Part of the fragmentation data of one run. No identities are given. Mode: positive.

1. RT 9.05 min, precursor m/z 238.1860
mz 209.121 intens 100
mz 159.096 intens 59
mz 193.103 intens 48
mz 119.081 intens 44
mz 140.113 intens 43
mz 208.104 intens 39
mz 209.096 intens 38
mz 107.085 intens 36
mz 223.147 intens 36
mz 195.112 intens 34
mz 181.112 intens 33
mz 197.119 intens 32
mz 110.054 intens 30
mz 123.128 intens 25
mz 71.047 intens 24
mz 121.066 intens 24
mz 168.090 intens 24
mz 179.089 intens 24
mz 171.128 intens 23
mz 77.039 intens 22
mz 222.128 intens 22
mz 223.049 intens 22
mz 145.101 intens 21
mz 196.099 intens 21
mz 137.140 intens 20
mz 221.120 intens 20
mz 81.068 intens 19
mz 120.090 intens 19
mz 168.140 intens 19
mz 169.082 intens 19
mz 180.092 intens 19
mz 194.155 intens 19
mz 224.120 intens 19
mz 69.070 intens 18
mz 94.066 intens 18
mz 119.065 intens 18

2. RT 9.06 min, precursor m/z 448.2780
mz 448.274 intens 100
mz 320.250 intens 58
mz 237.122 intens 53
mz 261.122 intens 47
mz 367.196 intens 44
mz 149.136 intens 42
mz 231.221 intens 41
mz 419.244 intens 39
mz 265.166 intens 37
mz 95.092 intens 34
mz 121.107 intens 33
mz 191.138 intens 33
mz 179.144 intens 32
mz 372.369 intens 32
mz 161.136 intens 30
mz 430.315 intens 30
mz 343.180 intens 28
mz 293.183 intens 26
mz 430.291 intens 25
mz 148.056 intens 25
mz 179.048 intens 25
mz 413.237 intens 25
mz 263.084 intens 24
mz 431.277 intens 24
mz 250.107 intens 23
mz 403.176 intens 23
mz 123.082 intens 22
mz 353.184 intens 22
mz 402.285 intens 22
mz 129.060 intens 21
mz 172.975 intens 21
mz 243.169 intens 21
mz 269.191 intens 21
mz 279.157 intens 21
mz 291.159 intens 21
mz 333.191 intens 21

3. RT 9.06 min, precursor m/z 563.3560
mz 207.080 intens 100
mz 341.364 intens 95
mz 222.089 intens 88
mz 514.186 intens 74
mz 341.348 intens 67
mz 523.233 intens 62
mz 333.280 intens 54
mz 464.043 intens 48
mz 517.292 intens 46
mz 441.795 intens 45
mz 441.813 intens 42
mz 294.249 intens 41
mz 208.069 intens 40
mz 415.837 intens 39
mz 297.230 intens 38
mz 212.050 intens 35
mz 487.193 intens 35
mz 225.114 intens 34
mz 325.283 intens 33
mz 342.356 intens 33
mz 406.734 intens 32
mz 438.089 intens 32
mz 110.106 intens 31
mz 368.683 intens 31
mz 298.300 intens 29
mz 343.235 intens 29
mz 460.187 intens 29
mz 483.083 intens 29
mz 483.221 intens 29
mz 88.022 intens 28
mz 298.217 intens 28
mz 400.296 intens 28
mz 449.130 intens 28
mz 460.236 intens 28
mz 481.679 intens 28
mz 519.261 intens 28

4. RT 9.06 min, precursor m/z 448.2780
mz 195.142 intens 100
mz 430.374 intens 99
mz 135.080 intens 65
mz 250.137 intens 57
mz 345.170 intens 51
mz 357.255 intens 47
mz 367.108 intens 44
mz 377.294 intens 44
mz 391.331 intens 44
mz 138.102 intens 42
mz 323.906 intens 42
mz 348.229 intens 39
mz 242.971 intens 38
mz 303.253 intens 37
mz 431.367 intens 37
mz 99.099 intens 35
mz 140.066 intens 34
mz 305.259 intens 34
mz 430.314 intens 34
mz 138.055 intens 33
mz 310.216 intens 33
mz 336.212 intens 33
mz 203.057 intens 30
mz 285.145 intens 30
mz 293.142 intens 30
mz 293.217 intens 30
mz 425.241 intens 30
mz 121.027 intens 29
mz 387.281 intens 29
mz 198.138 intens 28
mz 247.132 intens 28
mz 314.186 intens 28
mz 350.214 intens 28
mz 228.100 intens 27
mz 244.116 intens 27
mz 262.223 intens 27

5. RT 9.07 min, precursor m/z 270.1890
mz 252.178 intens 100
mz 270.186 intens 92
mz 171.107 intens 47
mz 200.109 intens 41
mz 214.124 intens 38
mz 184.113 intens 30
mz 199.132 intens 28
mz 172.114 intens 27
mz 253.180 intens 19
mz 213.156 intens 18
mz 109.101 intens 18
mz 200.120 intens 16
mz 226.168 intens 16
mz 95.082 intens 16
mz 185.119 intens 15
mz 186.090 intens 12
mz 210.131 intens 12
mz 170.097 intens 12
mz 227.167 intens 11
mz 163.153 intens 11
mz 236.142 intens 10
mz 186.107 intens 10
mz 172.106 intens 10
mz 185.127 intens 9
mz 198.124 intens 9
mz 182.099 intens 9
mz 188.108 intens 9
mz 93.076 intens 9
mz 228.140 intens 9
mz 199.145 intens 8
mz 212.150 intens 8
mz 69.074 intens 8
mz 164.152 intens 8
mz 159.077 intens 7
mz 228.168 intens 7
mz 240.181 intens 7

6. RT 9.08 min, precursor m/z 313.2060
mz 272.201 intens 100
mz 175.973 intens 66
mz 161.057 intens 60
mz 93.075 intens 56
mz 207.090 intens 55
mz 242.200 intens 51
mz 128.065 intens 50
mz 296.236 intens 50
mz 253.198 intens 44
mz 282.043 intens 43
mz 107.085 intens 42
mz 219.080 intens 38
mz 244.129 intens 37
mz 271.067 intens 37
mz 104.975 intens 36
mz 254.291 intens 36
mz 279.228 intens 36
mz 313.202 intens 35
mz 223.078 intens 34
mz 208.121 intens 33
mz 281.124 intens 33
mz 161.067 intens 31
mz 160.057 intens 30
mz 103.959 intens 29
mz 113.063 intens 29
mz 240.186 intens 29
mz 111.049 intens 28
mz 203.146 intens 28
mz 243.130 intens 28
mz 151.147 intens 26
mz 109.030 intens 24
mz 116.970 intens 24
mz 187.023 intens 24
mz 104.996 intens 23
mz 111.125 intens 23
mz 165.088 intens 23

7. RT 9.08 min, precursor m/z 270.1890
mz 270.190 intens 100
mz 200.112 intens 64
mz 252.172 intens 56
mz 171.107 intens 48
mz 214.126 intens 31
mz 252.188 intens 28
mz 228.180 intens 23
mz 213.149 intens 19
mz 212.148 intens 18
mz 185.120 intens 17
mz 199.138 intens 14
mz 227.165 intens 12
mz 201.107 intens 11
mz 223.135 intens 11
mz 171.128 intens 11
mz 222.129 intens 11
mz 188.113 intens 11
mz 235.222 intens 10
mz 88.082 intens 10
mz 67.057 intens 10
mz 198.140 intens 9
mz 199.105 intens 9
mz 214.166 intens 9
mz 186.126 intens 8
mz 241.189 intens 8
mz 224.143 intens 8
mz 253.157 intens 8
mz 157.093 intens 8
mz 253.174 intens 8
mz 109.105 intens 7
mz 119.085 intens 7
mz 211.144 intens 7
mz 169.106 intens 7
mz 240.174 intens 7
mz 229.145 intens 7
mz 227.173 intens 7

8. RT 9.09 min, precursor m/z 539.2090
mz 287.170 intens 100
mz 283.840 intens 74
mz 475.374 intens 68
mz 387.259 intens 65
mz 416.121 intens 65
mz 330.810 intens 63
mz 272.201 intens 56
mz 504.288 intens 55
mz 199.100 intens 53
mz 373.142 intens 53
mz 180.104 intens 47
mz 331.231 intens 45
mz 418.248 intens 45
mz 127.070 intens 44
mz 325.282 intens 44
mz 477.262 intens 44
mz 328.150 intens 42
mz 237.229 intens 40
mz 305.117 intens 40
mz 276.723 intens 39
mz 499.305 intens 39
mz 499.328 intens 39
mz 294.244 intens 35
mz 304.173 intens 35
mz 324.294 intens 35
mz 353.246 intens 35
mz 457.336 intens 35
mz 473.673 intens 35
mz 105.072 intens 34
mz 121.068 intens 34
mz 198.189 intens 34
mz 207.057 intens 34
mz 361.204 intens 34
mz 472.314 intens 34
mz 484.195 intens 34
mz 161.062 intens 32

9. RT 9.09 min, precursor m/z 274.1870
mz 260.136 intens 100
mz 145.101 intens 75
mz 161.065 intens 72
mz 215.154 intens 70
mz 177.061 intens 65
mz 201.164 intens 61
mz 103.056 intens 54
mz 178.131 intens 51
mz 132.101 intens 45
mz 248.153 intens 43
mz 144.090 intens 42
mz 144.100 intens 41
mz 192.136 intens 41
mz 102.092 intens 39
mz 158.069 intens 39
mz 205.127 intens 39
mz 150.091 intens 38
mz 186.137 intens 38
mz 93.066 intens 37
mz 81.071 intens 36
mz 150.036 intens 34
mz 174.091 intens 34
mz 135.080 intens 33
mz 148.047 intens 33
mz 97.102 intens 32
mz 124.055 intens 32
mz 157.104 intens 32
mz 158.104 intens 32
mz 173.153 intens 32
mz 147.013 intens 30
mz 148.114 intens 30
mz 159.115 intens 30
mz 205.174 intens 30
mz 257.104 intens 30
mz 149.142 intens 29
mz 215.142 intens 28

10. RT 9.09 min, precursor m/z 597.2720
mz 210.088 intens 100
mz 319.234 intens 98
mz 508.307 intens 74
mz 553.264 intens 54
mz 311.147 intens 50
mz 110.034 intens 49
mz 243.742 intens 46
mz 197.097 intens 39
mz 557.348 intens 34
mz 425.380 intens 33
mz 311.167 intens 31
mz 475.155 intens 31
mz 539.196 intens 29
mz 503.237 intens 28
mz 521.324 intens 28
mz 185.094 intens 27
mz 245.295 intens 27
mz 592.022 intens 27
mz 547.379 intens 25
mz 247.159 intens 24
mz 561.431 intens 24
mz 290.779 intens 24
mz 430.106 intens 24
mz 137.064 intens 22
mz 381.206 intens 22
mz 556.091 intens 22
mz 316.157 intens 21
mz 483.265 intens 21
mz 271.175 intens 20
mz 362.249 intens 20
mz 515.258 intens 20
mz 265.203 intens 20
mz 310.138 intens 20
mz 366.235 intens 20
mz 491.187 intens 20
mz 108.054 intens 18

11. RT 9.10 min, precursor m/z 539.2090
mz 440.226 intens 100
mz 498.222 intens 67
mz 213.167 intens 63
mz 265.109 intens 61
mz 305.099 intens 60
mz 156.054 intens 51
mz 416.276 intens 51
mz 482.270 intens 51
mz 123.024 intens 49
mz 444.658 intens 48
mz 272.204 intens 46
mz 158.028 intens 42
mz 219.130 intens 42
mz 393.027 intens 42
mz 277.138 intens 40
mz 424.290 intens 40
mz 462.058 intens 39
mz 468.149 intens 39
mz 470.271 intens 39
mz 247.082 intens 37
mz 457.995 intens 37
mz 504.315 intens 37
mz 274.183 intens 36
mz 343.236 intens 36
mz 412.090 intens 36
mz 440.120 intens 36
mz 498.392 intens 36
mz 499.183 intens 36
mz 499.324 intens 36
mz 517.288 intens 36
mz 499.120 intens 34
mz 81.072 intens 33
mz 225.080 intens 33
mz 88.074 intens 31
mz 147.114 intens 31
mz 229.214 intens 31

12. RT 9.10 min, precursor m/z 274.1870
mz 136.040 intens 100
mz 173.089 intens 75
mz 163.055 intens 73
mz 150.095 intens 71
mz 147.124 intens 69
mz 234.051 intens 69
mz 256.269 intens 69
mz 235.165 intens 65
mz 171.119 intens 63
mz 172.113 intens 58
mz 111.044 intens 55
mz 186.121 intens 53
mz 157.099 intens 51
mz 207.066 intens 51
mz 216.106 intens 51
mz 256.253 intens 51
mz 70.061 intens 47
mz 91.050 intens 47
mz 149.029 intens 47
mz 158.134 intens 45
mz 200.111 intens 45
mz 147.086 intens 45
mz 150.141 intens 44
mz 164.147 intens 44
mz 202.169 intens 44
mz 206.097 intens 44
mz 247.100 intens 44
mz 259.120 intens 44
mz 105.036 intens 42
mz 59.048 intens 40
mz 81.069 intens 40
mz 157.106 intens 40
mz 228.109 intens 40
mz 146.054 intens 38
mz 158.102 intens 38
mz 170.109 intens 38

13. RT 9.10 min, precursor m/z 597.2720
mz 210.089 intens 100
mz 309.136 intens 31
mz 311.150 intens 18
mz 310.146 intens 16
mz 162.887 intens 14
mz 229.181 intens 12
mz 530.264 intens 12
mz 492.192 intens 11
mz 155.035 intens 10
mz 211.087 intens 10
mz 272.768 intens 9
mz 568.301 intens 9
mz 586.117 intens 9
mz 306.146 intens 8
mz 536.365 intens 8
mz 537.726 intens 8
mz 226.196 intens 8
mz 333.208 intens 7
mz 239.157 intens 7
mz 302.243 intens 7
mz 433.230 intens 7
mz 117.091 intens 7
mz 217.159 intens 7
mz 298.160 intens 7
mz 487.945 intens 7
mz 580.301 intens 7
mz 539.263 intens 6
mz 557.261 intens 6
mz 253.285 intens 6
mz 415.285 intens 6
mz 356.170 intens 6
mz 397.184 intens 6
mz 478.136 intens 6
mz 479.090 intens 6
mz 537.206 intens 6
mz 581.177 intens 6

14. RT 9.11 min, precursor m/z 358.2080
mz 302.176 intens 100
mz 161.138 intens 61
mz 235.992 intens 50
mz 241.208 intens 45
mz 358.213 intens 37
mz 276.275 intens 37
mz 149.093 intens 34
mz 191.145 intens 34
mz 312.288 intens 32
mz 192.142 intens 31
mz 308.814 intens 30
mz 111.123 intens 26
mz 242.174 intens 26
mz 276.195 intens 26
mz 285.235 intens 26
mz 220.152 intens 25
mz 298.250 intens 24
mz 179.098 intens 23
mz 136.126 intens 22
mz 200.118 intens 22
mz 216.108 intens 22
mz 221.147 intens 22
mz 330.201 intens 22
mz 114.070 intens 21
mz 123.125 intens 20
mz 260.238 intens 20
mz 297.281 intens 20
mz 223.116 intens 20
mz 318.242 intens 20
mz 164.119 intens 19
mz 255.052 intens 19
mz 300.143 intens 19
mz 137.093 intens 17
mz 234.193 intens 17
mz 62.992 intens 16
mz 98.974 intens 16

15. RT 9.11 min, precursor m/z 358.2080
mz 312.293 intens 100
mz 88.043 intens 40
mz 215.021 intens 32
mz 249.135 intens 29
mz 277.201 intens 28
mz 192.152 intens 27
mz 298.276 intens 27
mz 317.210 intens 27
mz 318.248 intens 26
mz 220.144 intens 22
mz 134.011 intens 22
mz 168.077 intens 22
mz 235.113 intens 21
mz 276.116 intens 21
mz 341.197 intens 21
mz 197.055 intens 20
mz 313.297 intens 20
mz 88.037 intens 19
mz 276.276 intens 19
mz 191.139 intens 17
mz 124.089 intens 16
mz 222.229 intens 16
mz 225.126 intens 16
mz 158.089 intens 15
mz 186.109 intens 15
mz 149.063 intens 14
mz 285.161 intens 14
mz 153.068 intens 14
mz 191.146 intens 14
mz 252.169 intens 14
mz 277.147 intens 14
mz 109.024 intens 13
mz 235.859 intens 13
mz 299.285 intens 13
mz 134.044 intens 13
mz 135.084 intens 13

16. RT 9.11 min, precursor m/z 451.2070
mz 411.216 intens 100
mz 367.222 intens 93
mz 325.263 intens 90
mz 152.072 intens 88
mz 370.011 intens 88
mz 348.290 intens 85
mz 247.115 intens 83
mz 342.232 intens 73
mz 249.154 intens 71
mz 371.163 intens 68
mz 397.317 intens 68
mz 82.028 intens 63
mz 220.148 intens 63
mz 271.984 intens 63
mz 241.187 intens 61
mz 334.188 intens 61
mz 100.112 intens 59
mz 252.201 intens 59
mz 310.159 intens 59
mz 321.235 intens 59
mz 409.388 intens 59
mz 411.163 intens 59
mz 369.159 intens 56
mz 431.206 intens 56
mz 219.102 intens 51
mz 310.256 intens 51
mz 313.175 intens 51
mz 352.226 intens 51
mz 369.143 intens 51
mz 373.077 intens 51
mz 178.166 intens 49
mz 182.058 intens 49
mz 194.117 intens 49
mz 222.010 intens 49
mz 271.166 intens 49
mz 351.128 intens 49

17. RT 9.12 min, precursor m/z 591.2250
mz 265.107 intens 100
mz 265.121 intens 53
mz 535.187 intens 42
mz 147.082 intens 25
mz 372.156 intens 21
mz 261.153 intens 19
mz 489.186 intens 17
mz 471.299 intens 16
mz 548.294 intens 16
mz 189.057 intens 15
mz 428.351 intens 15
mz 483.263 intens 14
mz 419.205 intens 14
mz 363.167 intens 12
mz 149.024 intens 12
mz 210.088 intens 11
mz 488.357 intens 11
mz 574.684 intens 11
mz 308.099 intens 10
mz 309.124 intens 10
mz 566.973 intens 10
mz 510.230 intens 10
mz 529.355 intens 10
mz 207.062 intens 9
mz 373.174 intens 9
mz 476.213 intens 9
mz 534.833 intens 9
mz 337.163 intens 9
mz 373.201 intens 9
mz 193.070 intens 8
mz 459.114 intens 8
mz 315.659 intens 8
mz 424.293 intens 8
mz 439.231 intens 8
mz 515.291 intens 8
mz 121.035 intens 7

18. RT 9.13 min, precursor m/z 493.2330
mz 371.101 intens 100
mz 412.136 intens 67
mz 438.196 intens 59
mz 339.096 intens 45
mz 281.140 intens 45
mz 437.206 intens 43
mz 205.122 intens 41
mz 316.075 intens 41
mz 335.201 intens 41
mz 163.085 intens 37
mz 274.171 intens 37
mz 412.115 intens 35
mz 453.136 intens 30
mz 235.180 intens 29
mz 371.113 intens 26
mz 407.244 intens 26
mz 395.229 intens 23
mz 431.326 intens 23
mz 436.183 intens 23
mz 184.895 intens 22
mz 382.076 intens 21
mz 412.209 intens 21
mz 166.084 intens 20
mz 275.027 intens 20
mz 312.105 intens 20
mz 362.721 intens 20
mz 449.240 intens 20
mz 453.303 intens 20
mz 471.160 intens 20
mz 217.197 intens 19
mz 300.071 intens 19
mz 407.298 intens 19
mz 148.991 intens 18
mz 475.243 intens 18
mz 220.179 intens 17
mz 283.120 intens 17

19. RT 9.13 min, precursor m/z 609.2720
mz 405.228 intens 100
mz 417.143 intens 63
mz 300.132 intens 62
mz 498.238 intens 55
mz 459.685 intens 54
mz 405.185 intens 48
mz 409.139 intens 46
mz 205.101 intens 45
mz 574.911 intens 45
mz 409.125 intens 43
mz 528.186 intens 43
mz 241.085 intens 42
mz 339.197 intens 42
mz 429.318 intens 42
mz 524.252 intens 40
mz 411.383 intens 38
mz 569.143 intens 38
mz 592.416 intens 38
mz 291.708 intens 37
mz 309.194 intens 37
mz 467.493 intens 37
mz 511.258 intens 37
mz 591.409 intens 37
mz 241.143 intens 35
mz 348.267 intens 35
mz 437.216 intens 35
mz 563.080 intens 35
mz 209.044 intens 34
mz 253.176 intens 34
mz 435.201 intens 34
mz 311.140 intens 32
mz 337.290 intens 32
mz 408.220 intens 32
mz 591.257 intens 32
mz 605.877 intens 32
mz 201.090 intens 31

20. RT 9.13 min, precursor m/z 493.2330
mz 411.151 intens 100
mz 328.208 intens 96
mz 412.127 intens 94
mz 476.383 intens 87
mz 411.125 intens 84
mz 410.144 intens 78
mz 476.237 intens 71
mz 370.106 intens 68
mz 351.120 intens 67
mz 207.066 intens 65
mz 116.108 intens 58
mz 437.194 intens 58
mz 390.201 intens 55
mz 269.209 intens 52
mz 458.187 intens 52
mz 471.525 intens 51
mz 371.100 intens 51
mz 321.225 intens 48
mz 475.362 intens 45
mz 384.109 intens 43
mz 453.300 intens 42
mz 256.132 intens 41
mz 277.180 intens 41
mz 438.199 intens 41
mz 86.044 intens 39
mz 299.020 intens 39
mz 240.033 intens 36
mz 293.162 intens 36
mz 368.104 intens 36
mz 403.236 intens 36
mz 412.156 intens 36
mz 121.102 intens 35
mz 201.125 intens 35
mz 298.965 intens 35
mz 307.259 intens 35
mz 406.351 intens 35

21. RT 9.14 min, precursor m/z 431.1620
mz 319.082 intens 100
mz 319.094 intens 100
mz 233.226 intens 82
mz 217.137 intens 73
mz 281.188 intens 73
mz 207.067 intens 62
mz 277.143 intens 52
mz 306.935 intens 50
mz 259.062 intens 45
mz 350.153 intens 43
mz 344.338 intens 42
mz 169.042 intens 41
mz 263.125 intens 41
mz 265.111 intens 39
mz 281.002 intens 37
mz 326.197 intens 36
mz 272.192 intens 33
mz 302.119 intens 33
mz 311.122 intens 33
mz 391.250 intens 33
mz 211.110 intens 31
mz 89.066 intens 30
mz 175.113 intens 30
mz 121.064 intens 27
mz 371.312 intens 27
mz 110.057 intens 26
mz 171.060 intens 26
mz 268.159 intens 26
mz 302.150 intens 26
mz 329.009 intens 26
mz 332.201 intens 26
mz 203.108 intens 25
mz 233.125 intens 25
mz 125.097 intens 24
mz 171.070 intens 24
mz 263.169 intens 24

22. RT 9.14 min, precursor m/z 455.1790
mz 415.207 intens 100
mz 147.130 intens 59
mz 357.149 intens 48
mz 373.274 intens 38
mz 112.111 intens 22
mz 284.177 intens 14
mz 245.162 intens 14
mz 299.133 intens 14
mz 419.909 intens 13
mz 292.278 intens 13
mz 399.210 intens 13
mz 183.073 intens 11
mz 382.221 intens 11
mz 135.116 intens 11
mz 301.139 intens 11
mz 399.198 intens 10
mz 205.122 intens 10
mz 260.197 intens 10
mz 323.092 intens 10
mz 331.043 intens 10
mz 413.235 intens 10
mz 246.113 intens 10
mz 248.151 intens 10
mz 252.175 intens 10
mz 378.297 intens 10
mz 415.288 intens 10
mz 415.330 intens 10
mz 155.085 intens 9
mz 163.113 intens 9
mz 296.130 intens 9
mz 299.250 intens 9
mz 199.129 intens 9
mz 217.119 intens 9
mz 309.175 intens 9
mz 377.095 intens 9
mz 143.005 intens 8

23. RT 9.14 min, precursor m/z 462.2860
mz 219.139 intens 100
mz 422.231 intens 96
mz 445.303 intens 68
mz 281.158 intens 64
mz 302.916 intens 53
mz 421.265 intens 51
mz 444.375 intens 49
mz 207.104 intens 48
mz 149.132 intens 41
mz 385.026 intens 41
mz 359.229 intens 39
mz 381.096 intens 39
mz 363.257 intens 37
mz 335.145 intens 36
mz 172.103 intens 35
mz 318.211 intens 35
mz 427.179 intens 35
mz 445.333 intens 35
mz 192.150 intens 33
mz 349.904 intens 33
mz 446.348 intens 33
mz 144.082 intens 32
mz 149.028 intens 32
mz 197.091 intens 32
mz 328.174 intens 32
mz 341.181 intens 32
mz 381.314 intens 32
mz 382.100 intens 32
mz 440.125 intens 32
mz 211.077 intens 31
mz 243.203 intens 31
mz 245.118 intens 31
mz 313.134 intens 31
mz 328.113 intens 31
mz 123.119 intens 29
mz 272.219 intens 29

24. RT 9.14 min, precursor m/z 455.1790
mz 349.062 intens 100
mz 91.059 intens 98
mz 268.315 intens 73
mz 415.208 intens 64
mz 357.143 intens 60
mz 407.235 intens 60
mz 226.143 intens 58
mz 391.273 intens 53
mz 121.108 intens 52
mz 415.225 intens 48
mz 381.251 intens 35
mz 381.345 intens 35
mz 108.070 intens 34
mz 218.886 intens 33
mz 396.314 intens 32
mz 437.395 intens 32
mz 164.147 intens 30
mz 379.943 intens 30
mz 341.830 intens 29
mz 360.120 intens 29
mz 99.082 intens 28
mz 428.247 intens 28
mz 327.145 intens 27
mz 383.201 intens 27
mz 189.087 intens 26
mz 239.030 intens 26
mz 289.174 intens 26
mz 194.075 intens 25
mz 235.093 intens 25
mz 288.174 intens 25
mz 361.237 intens 25
mz 133.074 intens 24
mz 328.184 intens 24
mz 337.168 intens 24
mz 428.217 intens 24
mz 229.121 intens 23

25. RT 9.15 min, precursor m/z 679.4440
mz 396.085 intens 100
mz 401.196 intens 94
mz 640.339 intens 87
mz 307.119 intens 76
mz 673.485 intens 65
mz 639.951 intens 63
mz 501.878 intens 57
mz 548.251 intens 56
mz 551.171 intens 52
mz 133.065 intens 46
mz 586.977 intens 46
mz 249.146 intens 44
mz 609.329 intens 44
mz 257.002 intens 43
mz 648.369 intens 43
mz 269.048 intens 40
mz 294.145 intens 40
mz 123.062 intens 38
mz 431.053 intens 37
mz 510.257 intens 37
mz 298.145 intens 35
mz 387.140 intens 35
mz 447.303 intens 35
mz 505.195 intens 35
mz 513.230 intens 35
mz 597.215 intens 35
mz 606.731 intens 35
mz 283.118 intens 33
mz 525.199 intens 33
mz 556.958 intens 33
mz 597.006 intens 33
mz 647.391 intens 33
mz 440.230 intens 32
mz 621.211 intens 32

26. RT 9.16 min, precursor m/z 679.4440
mz 670.816 intens 100
mz 635.193 intens 75
mz 401.199 intens 68
mz 523.284 intens 68
mz 634.413 intens 68
mz 574.211 intens 63
mz 638.255 intens 63
mz 291.093 intens 61
mz 661.580 intens 61
mz 492.290 intens 60
mz 550.997 intens 58
mz 644.655 intens 58
mz 622.478 intens 56
mz 633.345 intens 56
mz 362.245 intens 53
mz 559.948 intens 53
mz 501.112 intens 47
mz 599.067 intens 47
mz 270.158 intens 46
mz 476.855 intens 46
mz 662.027 intens 46
mz 447.139 intens 44
mz 663.216 intens 44
mz 517.367 intens 40
mz 590.377 intens 40
mz 162.057 intens 39
mz 313.280 intens 39
mz 466.793 intens 39
mz 523.702 intens 39
mz 574.279 intens 39
mz 577.371 intens 39
mz 133.098 intens 37
mz 287.149 intens 37
mz 448.196 intens 37
mz 452.217 intens 37
mz 331.170 intens 35

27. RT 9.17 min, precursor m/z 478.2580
mz 316.114 intens 100
mz 461.343 intens 72
mz 333.028 intens 61
mz 406.324 intens 60
mz 461.283 intens 51
mz 351.250 intens 45
mz 177.075 intens 41
mz 242.099 intens 39
mz 419.111 intens 39
mz 396.929 intens 38
mz 326.232 intens 36
mz 348.240 intens 34
mz 193.123 intens 33
mz 123.043 intens 32
mz 156.051 intens 32
mz 259.002 intens 32
mz 275.162 intens 32
mz 436.385 intens 32
mz 85.107 intens 31
mz 155.010 intens 31
mz 264.180 intens 31
mz 187.159 intens 30
mz 193.027 intens 30
mz 357.131 intens 30
mz 438.285 intens 30
mz 135.079 intens 29
mz 260.051 intens 29
mz 372.277 intens 29
mz 418.151 intens 29
mz 82.079 intens 28
mz 225.167 intens 28
mz 226.218 intens 28
mz 242.166 intens 28
mz 315.272 intens 28
mz 351.139 intens 28
mz 146.096 intens 26

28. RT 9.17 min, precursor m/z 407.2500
mz 389.274 intens 100
mz 319.260 intens 39
mz 189.049 intens 21
mz 320.258 intens 17
mz 359.739 intens 16
mz 267.146 intens 15
mz 327.161 intens 15
mz 308.150 intens 15
mz 121.065 intens 14
mz 277.141 intens 14
mz 177.016 intens 13
mz 316.208 intens 13
mz 323.136 intens 13
mz 361.281 intens 12
mz 249.146 intens 11
mz 291.229 intens 11
mz 273.139 intens 11
mz 280.237 intens 10
mz 169.041 intens 9
mz 284.856 intens 9
mz 249.129 intens 9
mz 277.092 intens 9
mz 318.145 intens 9
mz 319.126 intens 9
mz 365.272 intens 9
mz 157.090 intens 8
mz 167.117 intens 8
mz 204.989 intens 8
mz 165.089 intens 8
mz 219.108 intens 8
mz 390.139 intens 8
mz 132.992 intens 8
mz 280.170 intens 8
mz 325.225 intens 8
mz 329.170 intens 8
mz 147.084 intens 7

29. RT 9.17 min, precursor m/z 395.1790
mz 227.143 intens 100
mz 291.212 intens 39
mz 252.142 intens 38
mz 309.173 intens 38
mz 305.144 intens 35
mz 114.102 intens 34
mz 308.157 intens 34
mz 337.164 intens 34
mz 354.175 intens 33
mz 196.108 intens 28
mz 314.209 intens 28
mz 126.104 intens 27
mz 294.185 intens 25
mz 85.106 intens 24
mz 147.121 intens 24
mz 367.279 intens 24
mz 145.111 intens 23
mz 250.167 intens 23
mz 115.008 intens 22
mz 123.048 intens 22
mz 123.123 intens 22
mz 140.072 intens 22
mz 285.119 intens 22
mz 203.146 intens 21
mz 275.189 intens 21
mz 287.166 intens 21
mz 145.102 intens 20
mz 208.068 intens 20
mz 277.808 intens 20
mz 310.224 intens 20
mz 354.198 intens 20
mz 355.084 intens 19
mz 378.195 intens 19
mz 200.084 intens 18
mz 261.192 intens 18
mz 171.081 intens 18

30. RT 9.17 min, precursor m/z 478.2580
mz 478.254 intens 100
mz 242.225 intens 48
mz 429.258 intens 35
mz 201.109 intens 32
mz 367.175 intens 32
mz 438.256 intens 31
mz 97.068 intens 30
mz 269.082 intens 28
mz 430.235 intens 25
mz 421.164 intens 24
mz 461.318 intens 24
mz 292.827 intens 23
mz 100.112 intens 22
mz 121.070 intens 21
mz 316.179 intens 21
mz 139.146 intens 20
mz 145.050 intens 20
mz 417.337 intens 19
mz 429.246 intens 19
mz 281.149 intens 18
mz 383.876 intens 18
mz 167.116 intens 18
mz 306.230 intens 18
mz 388.738 intens 18
mz 397.092 intens 18
mz 415.283 intens 18
mz 426.257 intens 18
mz 361.187 intens 17
mz 367.129 intens 17
mz 422.684 intens 17
mz 430.747 intens 17
mz 417.199 intens 16
mz 279.175 intens 16
mz 295.165 intens 16
mz 420.204 intens 16
mz 425.302 intens 16

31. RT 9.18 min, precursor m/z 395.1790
mz 309.175 intens 100
mz 255.142 intens 56
mz 181.111 intens 46
mz 181.095 intens 43
mz 194.114 intens 41
mz 196.107 intens 41
mz 309.166 intens 39
mz 100.112 intens 38
mz 134.105 intens 38
mz 112.049 intens 37
mz 254.858 intens 37
mz 355.174 intens 36
mz 197.106 intens 34
mz 354.164 intens 33
mz 159.125 intens 25
mz 239.092 intens 24
mz 225.120 intens 23
mz 121.098 intens 23
mz 201.064 intens 22
mz 324.751 intens 22
mz 123.040 intens 21
mz 189.127 intens 21
mz 197.120 intens 21
mz 278.121 intens 21
mz 295.225 intens 21
mz 137.133 intens 20
mz 229.128 intens 20
mz 266.702 intens 20
mz 89.057 intens 19
mz 211.159 intens 19
mz 213.131 intens 19
mz 314.190 intens 19
mz 335.230 intens 19
mz 72.043 intens 18
mz 171.088 intens 18
mz 185.939 intens 18

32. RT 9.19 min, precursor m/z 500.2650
mz 415.230 intens 100
mz 110.042 intens 62
mz 241.202 intens 48
mz 337.267 intens 47
mz 415.212 intens 46
mz 123.047 intens 41
mz 315.038 intens 41
mz 112.114 intens 39
mz 210.087 intens 39
mz 98.103 intens 35
mz 283.139 intens 33
mz 250.186 intens 32
mz 211.095 intens 31
mz 325.342 intens 31
mz 366.314 intens 31
mz 148.925 intens 29
mz 209.078 intens 29
mz 437.279 intens 29
mz 456.324 intens 29
mz 460.235 intens 29
mz 222.195 intens 28
mz 277.943 intens 28
mz 297.305 intens 28
mz 320.097 intens 28
mz 386.211 intens 28
mz 413.187 intens 28
mz 430.235 intens 28
mz 441.179 intens 28
mz 345.801 intens 27
mz 453.255 intens 27
mz 185.092 intens 26
mz 334.258 intens 26
mz 338.296 intens 26
mz 419.127 intens 26
mz 86.030 intens 25
mz 415.864 intens 25

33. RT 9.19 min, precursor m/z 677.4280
mz 325.129 intens 100
mz 431.175 intens 80
mz 646.857 intens 78
mz 441.213 intens 76
mz 429.120 intens 67
mz 368.252 intens 57
mz 672.342 intens 57
mz 117.076 intens 55
mz 585.319 intens 55
mz 636.448 intens 55
mz 173.798 intens 53
mz 360.217 intens 53
mz 322.243 intens 49
mz 596.952 intens 49
mz 597.290 intens 49
mz 313.238 intens 47
mz 520.162 intens 47
mz 585.356 intens 47
mz 618.138 intens 47
mz 151.112 intens 45
mz 235.127 intens 45
mz 434.302 intens 45
mz 195.036 intens 43
mz 466.752 intens 43
mz 468.207 intens 43
mz 401.189 intens 41
mz 405.132 intens 41
mz 499.277 intens 41
mz 149.026 intens 39
mz 493.150 intens 39
mz 631.316 intens 39
mz 382.143 intens 37
mz 471.202 intens 37

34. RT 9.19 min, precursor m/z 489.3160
mz 489.309 intens 100
mz 427.315 intens 27
mz 355.174 intens 20
mz 345.238 intens 16
mz 430.253 intens 16
mz 445.171 intens 15
mz 324.286 intens 15
mz 437.313 intens 14
mz 357.890 intens 14
mz 446.992 intens 13
mz 161.109 intens 13
mz 443.194 intens 13
mz 326.345 intens 13
mz 414.163 intens 13
mz 284.144 intens 12
mz 467.272 intens 12
mz 207.060 intens 12
mz 458.303 intens 11
mz 349.193 intens 11
mz 402.992 intens 11
mz 225.039 intens 10
mz 292.157 intens 10
mz 342.222 intens 10
mz 363.216 intens 10
mz 368.121 intens 10
mz 450.224 intens 10
mz 209.125 intens 10
mz 260.950 intens 10
mz 313.281 intens 10
mz 138.128 intens 9
mz 274.894 intens 9
mz 371.812 intens 9
mz 192.076 intens 9
mz 222.133 intens 9
mz 263.127 intens 9
mz 324.329 intens 9

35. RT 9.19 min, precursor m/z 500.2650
mz 210.085 intens 100
mz 337.119 intens 61
mz 410.157 intens 52
mz 482.333 intens 52
mz 425.244 intens 45
mz 336.326 intens 41
mz 296.296 intens 40
mz 336.292 intens 40
mz 481.381 intens 39
mz 210.097 intens 38
mz 419.120 intens 38
mz 386.139 intens 35
mz 442.381 intens 35
mz 123.086 intens 34
mz 287.228 intens 32
mz 337.332 intens 31
mz 471.187 intens 29
mz 243.143 intens 28
mz 301.159 intens 28
mz 441.206 intens 26
mz 193.168 intens 25
mz 138.130 intens 24
mz 283.093 intens 23
mz 350.297 intens 23
mz 413.041 intens 23
mz 414.151 intens 23
mz 213.049 intens 22
mz 213.094 intens 22
mz 275.894 intens 22
mz 410.247 intens 22
mz 470.342 intens 22
mz 84.041 intens 21
mz 183.165 intens 21
mz 442.229 intens 21
mz 110.033 intens 20
mz 148.925 intens 20

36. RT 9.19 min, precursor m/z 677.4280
mz 636.957 intens 100
mz 248.162 intens 84
mz 559.401 intens 75
mz 636.376 intens 68
mz 506.304 intens 63
mz 595.324 intens 62
mz 266.201 intens 56
mz 637.302 intens 51
mz 584.164 intens 49
mz 595.390 intens 49
mz 460.176 intens 48
mz 394.124 intens 44
mz 357.145 intens 43
mz 660.341 intens 43
mz 249.086 intens 41
mz 287.195 intens 41
mz 580.215 intens 41
mz 597.224 intens 41
mz 631.311 intens 41
mz 644.377 intens 40
mz 514.353 intens 38
mz 593.497 intens 38
mz 641.386 intens 38
mz 389.006 intens 37
mz 617.238 intens 37
mz 613.792 intens 35
mz 617.289 intens 35

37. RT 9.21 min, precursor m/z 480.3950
mz 480.389 intens 100
mz 439.175 intens 73
mz 464.399 intens 65
mz 260.149 intens 54
mz 137.101 intens 52
mz 251.098 intens 52
mz 410.269 intens 46
mz 185.139 intens 45
mz 399.154 intens 45
mz 440.240 intens 44
mz 100.117 intens 38
mz 125.096 intens 38
mz 164.076 intens 38
mz 193.141 intens 38
mz 390.730 intens 38
mz 149.097 intens 36
mz 191.105 intens 36
mz 339.816 intens 36
mz 282.239 intens 34
mz 398.347 intens 34
mz 435.220 intens 34
mz 421.719 intens 33
mz 257.168 intens 31
mz 315.202 intens 31
mz 211.206 intens 30
mz 335.151 intens 30
mz 441.222 intens 29
mz 291.231 intens 28
mz 297.133 intens 28
mz 330.158 intens 28
mz 422.252 intens 28
mz 452.312 intens 28
mz 207.171 intens 26
mz 377.296 intens 26
mz 139.121 intens 25
mz 140.954 intens 25

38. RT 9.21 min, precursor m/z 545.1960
mz 220.951 intens 100
mz 339.168 intens 81
mz 464.080 intens 67
mz 351.239 intens 63
mz 485.294 intens 63
mz 379.204 intens 57
mz 131.070 intens 49
mz 471.231 intens 48
mz 178.122 intens 46
mz 504.260 intens 46
mz 362.279 intens 44
mz 383.256 intens 44
mz 403.194 intens 44
mz 499.278 intens 44
mz 528.339 intens 44
mz 460.146 intens 43
mz 180.142 intens 41
mz 244.170 intens 41
mz 327.206 intens 41
mz 228.158 intens 40
mz 253.170 intens 38
mz 347.187 intens 38
mz 407.722 intens 38
mz 108.090 intens 37
mz 257.909 intens 37
mz 305.026 intens 37
mz 341.204 intens 37
mz 408.200 intens 37
mz 411.234 intens 37
mz 440.292 intens 37
mz 347.175 intens 35
mz 433.278 intens 35
mz 188.101 intens 33
mz 416.234 intens 33
mz 449.270 intens 33
mz 461.233 intens 33

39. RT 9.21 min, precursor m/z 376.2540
mz 295.166 intens 100
mz 137.104 intens 98
mz 294.209 intens 66
mz 100.123 intens 61
mz 109.101 intens 60
mz 336.166 intens 55
mz 92.061 intens 49
mz 215.072 intens 42
mz 153.052 intens 39
mz 271.096 intens 39
mz 303.146 intens 39
mz 89.975 intens 36
mz 148.102 intens 36
mz 149.027 intens 36
mz 237.111 intens 34
mz 251.067 intens 34
mz 317.180 intens 34
mz 117.040 intens 33
mz 358.246 intens 33
mz 123.084 intens 31
mz 158.033 intens 31
mz 225.158 intens 31
mz 235.187 intens 31
mz 294.195 intens 31
mz 335.182 intens 31
mz 335.218 intens 31
mz 335.256 intens 31
mz 170.116 intens 30
mz 203.142 intens 30
mz 276.204 intens 30
mz 279.096 intens 30
mz 320.261 intens 30
mz 132.983 intens 28
mz 174.130 intens 28
mz 277.205 intens 28
mz 131.083 intens 27

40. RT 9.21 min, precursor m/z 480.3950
mz 89.066 intens 100
mz 173.095 intens 75
mz 439.264 intens 56
mz 302.276 intens 48
mz 81.075 intens 43
mz 441.243 intens 43
mz 463.316 intens 43
mz 293.148 intens 40
mz 187.138 intens 39
mz 379.237 intens 39
mz 421.306 intens 39
mz 390.255 intens 38
mz 186.115 intens 35
mz 403.199 intens 33
mz 419.317 intens 31
mz 425.278 intens 31
mz 112.110 intens 30
mz 249.071 intens 30
mz 266.179 intens 30
mz 412.225 intens 30
mz 446.283 intens 30
mz 156.948 intens 29
mz 265.206 intens 29
mz 361.697 intens 29
mz 364.373 intens 29
mz 375.049 intens 29
mz 419.246 intens 29
mz 443.287 intens 29
mz 247.240 intens 27
mz 352.986 intens 27
mz 420.203 intens 27
mz 436.215 intens 27
mz 440.242 intens 27
mz 91.055 intens 26
mz 379.218 intens 26
mz 380.819 intens 26

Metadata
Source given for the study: cover crops
Preparation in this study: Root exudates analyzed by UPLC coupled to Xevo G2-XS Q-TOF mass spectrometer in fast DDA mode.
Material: root exudate
Dataset: CoverCrop RootExudates LCMS/MS DDA
Tags: cover crops
